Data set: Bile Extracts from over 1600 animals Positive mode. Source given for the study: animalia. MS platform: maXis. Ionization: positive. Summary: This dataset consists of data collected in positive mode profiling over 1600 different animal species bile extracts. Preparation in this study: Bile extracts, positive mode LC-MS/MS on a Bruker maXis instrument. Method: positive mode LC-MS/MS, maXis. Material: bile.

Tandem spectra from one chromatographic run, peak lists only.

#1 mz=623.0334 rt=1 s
623.032:1.000
540.007:0.996
477.990:0.423
558.018:0.339
475.996:0.299
393.971:0.262
455.989:0.248
413.978:0.176
415.973:0.151
541.007:0.132
331.955:0.125
351.958:0.109
289.940:0.078
353.957:0.065
457.979:0.059
290.929:0.059
373.964:0.057
287.947:0.056
478.976:0.056
395.966:0.051
269.939:0.046
559.026:0.045

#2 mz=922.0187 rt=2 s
922.013:1.000
301.141:0.125
413.977:0.055
644.027:0.053
713.935:0.051
221.080:0.048

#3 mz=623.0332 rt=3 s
540.006:1.000
623.033:0.888
477.990:0.352
558.019:0.317
393.970:0.237
475.994:0.237
455.988:0.189
413.976:0.138
415.972:0.125
331.954:0.125
541.007:0.107
351.962:0.098
457.984:0.076
289.943:0.061
373.958:0.053
395.964:0.050
559.022:0.047
287.947:0.043
353.956:0.043
204.973:0.040
329.957:0.037
352.942:0.037

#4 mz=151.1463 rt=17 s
128.048:1.000
110.035:0.977
135.033:0.873
107.040:0.292
122.072:0.259
106.066:0.231
105.038:0.198
136.017:0.190
114.060:0.178
111.041:0.173

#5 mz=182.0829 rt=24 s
119.053:1.000
136.078:0.743
123.046:0.514
95.053:0.332
107.053:0.267
137.080:0.143
109.079:0.131
147.044:0.109
180.096:0.070
120.061:0.063
123.002:0.048
95.027:0.046
148.045:0.045
138.109:0.042
108.085:0.042
120.035:0.041
124.048:0.041
103.054:0.040
118.064:0.040
137.116:0.040
108.058:0.039
137.040:0.037

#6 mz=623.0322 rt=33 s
540.006:1.000
623.033:0.907
477.989:0.391
558.018:0.386
393.970:0.310
475.997:0.253
413.977:0.196
455.988:0.188
541.013:0.152
331.954:0.134
415.971:0.127
351.959:0.101
289.943:0.083
353.955:0.064
290.929:0.062
457.974:0.058
329.955:0.052
269.939:0.047
373.968:0.045
291.942:0.044
395.966:0.043
478.986:0.043

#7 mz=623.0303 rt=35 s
540.006:1.000
623.031:0.849
477.988:0.430
558.017:0.342
393.968:0.242
475.990:0.237
455.987:0.235
413.978:0.151
415.973:0.142
331.953:0.121
541.005:0.103
457.984:0.097
351.959:0.087
289.944:0.082
353.955:0.068
395.964:0.065
287.949:0.056
125.995:0.052
333.951:0.051
352.945:0.051
391.975:0.050
290.933:0.047

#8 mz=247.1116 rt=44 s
158.064:1.000
130.068:0.372
201.102:0.311
159.065:0.265
132.043:0.151
160.075:0.142
102.062:0.136
202.105:0.132
202.086:0.130
172.077:0.121
146.060:0.107
175.086:0.084
199.089:0.076
175.113:0.075
184.075:0.071
223.054:0.065
134.046:0.064
98.105:0.062
139.007:0.062
132.066:0.061
114.075:0.059
165.068:0.055

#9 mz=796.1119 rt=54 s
175.089:1.000
157.080:0.713
622.038:0.397
118.068:0.249
158.065:0.175
176.089:0.136
623.023:0.108
130.070:0.084
174.024:0.082
119.070:0.074
99.045:0.069
644.018:0.061
131.069:0.055
312.021:0.053
159.072:0.051
251.102:0.046
157.047:0.044

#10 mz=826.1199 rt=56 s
622.027:1.000
188.072:0.521
623.026:0.127
205.098:0.095
621.932:0.068
146.063:0.061
621.905:0.059
189.077:0.058
159.099:0.046
477.966:0.039
539.995:0.037

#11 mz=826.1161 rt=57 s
622.029:1.000
188.072:0.578
623.028:0.142
205.092:0.099
189.073:0.061
146.065:0.058
540.001:0.054
621.864:0.042

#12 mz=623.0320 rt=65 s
540.005:1.000
623.030:0.891
477.991:0.398
558.017:0.372
393.969:0.234
475.991:0.227
455.985:0.225
413.974:0.157
415.971:0.141
331.951:0.130
541.008:0.114
351.958:0.096
289.945:0.077
457.984:0.070
559.016:0.059
395.963:0.057
287.944:0.051
353.955:0.047
269.937:0.046
373.960:0.045
291.939:0.043
478.981:0.043
